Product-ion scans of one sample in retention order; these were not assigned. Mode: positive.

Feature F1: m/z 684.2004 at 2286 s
strong at m/z 359.0271 / 341.0163 / 355.0686 / 221.0835 / 149.0443 / 225.0421 / 429.0873 / 285.0085.
medium at m/z 239.0940 / 299.0606.

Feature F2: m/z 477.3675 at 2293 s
strong at m/z 459.4302 / 460.4237.
medium at m/z 339.4215 / 421.4702 / 405.4452 / 441.4759 / 417.3872 / 419.4386 / 373.3392 / 389.3366.

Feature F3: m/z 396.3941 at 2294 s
strong at m/z 323.3859 / 336.3661 / 379.3266.
medium at m/z 324.2510 / 338.3909 / 360.3896 / 337.3120 / 361.3458 / 350.3773 / 123.1135.

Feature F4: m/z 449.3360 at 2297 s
strong at m/z 431.4416.
medium at m/z 432.4783 / 389.3954 / 433.2762 / 413.4839 / 109.1242 / 361.3378 / 363.7999 / 337.2669.
weak at m/z 295.3112.

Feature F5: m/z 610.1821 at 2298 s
strong at m/z 355.0688 / 285.0086 / 221.0836 / 299.0606 / 149.0444.
medium at m/z 239.0941 / 281.0501 / 400.9834 / 415.0351 / 418.9938.

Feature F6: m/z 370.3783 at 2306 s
strong at m/z 352.3412 / 353.2780 / 325.3341.
medium at m/z 314.3609 / 310.2904 / 296.3537 / 328.2220 / 335.2440 / 311.2521 / 309.1295.

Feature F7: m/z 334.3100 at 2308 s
strong at m/z 316.2134 / 317.1288 / 274.1709 / 101.0848 / 97.0600.
medium at m/z 299.1795 / 111.0710 / 169.1044 / 115.1150 / 149.0701.

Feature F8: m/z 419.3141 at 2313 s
strong at m/z 275.1154 / 127.0558 / 293.1652 / 85.0843.
medium at m/z 289.0571 / 401.3481 / 149.0161 / 261.0912 / 71.0926 / 141.0412.

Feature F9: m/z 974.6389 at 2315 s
strong at m/z 311.2934 / 115.0750 / 187.0956 / 241.2153 / 185.1529 / 241.1427 / 101.0594 / 255.2311 / 183.1009.
medium at m/z 111.0437.

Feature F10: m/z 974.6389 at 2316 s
strong at m/z 311.2954 / 701.5074 / 501.3684 / 511.4861 / 697.5541 / 813.5833 / 897.7552 / 711.5450 / 757.4886 / 301.1697.

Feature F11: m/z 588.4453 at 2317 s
strong at m/z 311.2719 / 571.4034 / 241.1847 / 185.0896 / 315.2590 / 511.3817 / 570.5195 / 371.3068.
medium at m/z 427.3438 / 569.7289.

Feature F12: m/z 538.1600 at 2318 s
strong at m/z 301.0577 / 478.8642 / 149.0444 / 299.0607 / 417.0330 / 419.8511 / 283.0475 / 281.0502 / 300.0613 / 322.9138.

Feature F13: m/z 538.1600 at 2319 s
strong at m/z 521.1119 / 505.1664.
medium at m/z 283.0356 / 281.0467.
weak at m/z 282.0486 / 521.8255.

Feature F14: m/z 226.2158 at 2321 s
strong at m/z 167.1134 / 166.1708 / 208.1188 / 100.0865 / 150.1197.
medium at m/z 141.0665 / 209.2165 / 122.0857 / 168.0788 / 184.0809.

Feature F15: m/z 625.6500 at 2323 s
strong at m/z 313.3262 / 314.3059 / 312.3146.
medium at m/z 607.4258 / 608.3945.
weak at m/z 565.4612.

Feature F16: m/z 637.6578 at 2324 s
strong at m/z 326.3853.
medium at m/z 581.2590 / 312.3529 / 619.4697 / 620.4796 / 629.1246.

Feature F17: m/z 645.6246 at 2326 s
strong at m/z 334.3070 / 627.5490 / 489.3581.
medium at m/z 628.5879 / 488.3653 / 587.4022 / 533.5321 / 490.4166 / 585.5764 / 598.6607.

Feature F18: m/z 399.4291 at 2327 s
strong at m/z 199.0723 / 111.0437 / 129.0542 / 101.0595 / 299.1617.
medium at m/z 143.0098 / 101.0959 / 98.9840 / 267.1200 / 231.1734.

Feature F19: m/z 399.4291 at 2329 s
strong at m/z 299.1929 / 255.2009 / 381.3254.
medium at m/z 273.2480 / 199.0623 / 128.9342 / 231.1665 / 382.3626 / 300.1797.
weak at m/z 339.2851.

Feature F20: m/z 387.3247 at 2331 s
strong at m/z 201.0822 / 369.3135.
medium at m/z 219.0894 / 173.0508 / 331.2713.
weak at m/z 187.0828.

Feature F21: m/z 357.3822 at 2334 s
strong at m/z 312.3833 / 339.3570 / 245.1474 / 340.2679 / 115.0239 / 311.3203.
medium at m/z 269.1826 / 297.1460 / 329.3846 / 227.0149.

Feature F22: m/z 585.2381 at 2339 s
strong at m/z 568.3315 / 567.7087 / 211.1991.
medium at m/z 340.1283 / 566.6228 / 371.2717.
weak at m/z 525.4190.

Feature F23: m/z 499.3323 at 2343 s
strong at m/z 443.2694.
medium at m/z 499.3322 / 387.2071.

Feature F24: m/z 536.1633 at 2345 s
strong at m/z 299.0608 / 281.0503 / 149.0444 / 415.0352 / 344.9752.
medium at m/z 359.0273 / 167.0549 / 221.0836 / 341.0166 / 223.0627.

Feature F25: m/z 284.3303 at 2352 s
strong at m/z 284.3267 / 267.1642 / 266.1676 / 224.1706.
medium at m/z 238.1959 / 248.3134.
weak at m/z 222.9745 / 226.2758 / 143.0933 / 199.1020.

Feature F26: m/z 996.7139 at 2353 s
strong at m/z 255.2267 / 227.2029.
medium at m/z 979.6316.
weak at m/z 559.4614 / 725.6733.

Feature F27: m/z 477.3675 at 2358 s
strong at m/z 459.5485 / 460.3196.
medium at m/z 419.3164 / 458.5159 / 417.3610 / 441.4336 / 421.3377 / 469.2361 / 449.4011 / 361.2976.

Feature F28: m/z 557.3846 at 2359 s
strong at m/z 539.5364 / 540.5406 / 549.2310.
medium at m/z 497.2704 / 499.4496 / 501.4593 / 483.4120 / 481.2979 / 457.0630 / 538.5646.

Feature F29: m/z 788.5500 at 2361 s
strong at m/z 603.6234 / 627.4691 / 311.2876 / 571.4272 / 515.3162 / 511.4074 / 711.6086 / 183.9788 / 241.2967.
medium at m/z 315.2635.

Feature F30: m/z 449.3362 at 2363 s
strong at m/z 431.4002.
medium at m/z 432.3891 / 391.3983 / 413.4505 / 165.1640 / 389.3804 / 433.2133.
weak at m/z 293.2905 / 321.3088.

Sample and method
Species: Homo sapiens
MS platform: LTQ Orbitrap Velos
Time: 0 h
Method: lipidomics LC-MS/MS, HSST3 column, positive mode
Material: primary lung fibroblasts
Treatment: icMERS-CoV infection
Title: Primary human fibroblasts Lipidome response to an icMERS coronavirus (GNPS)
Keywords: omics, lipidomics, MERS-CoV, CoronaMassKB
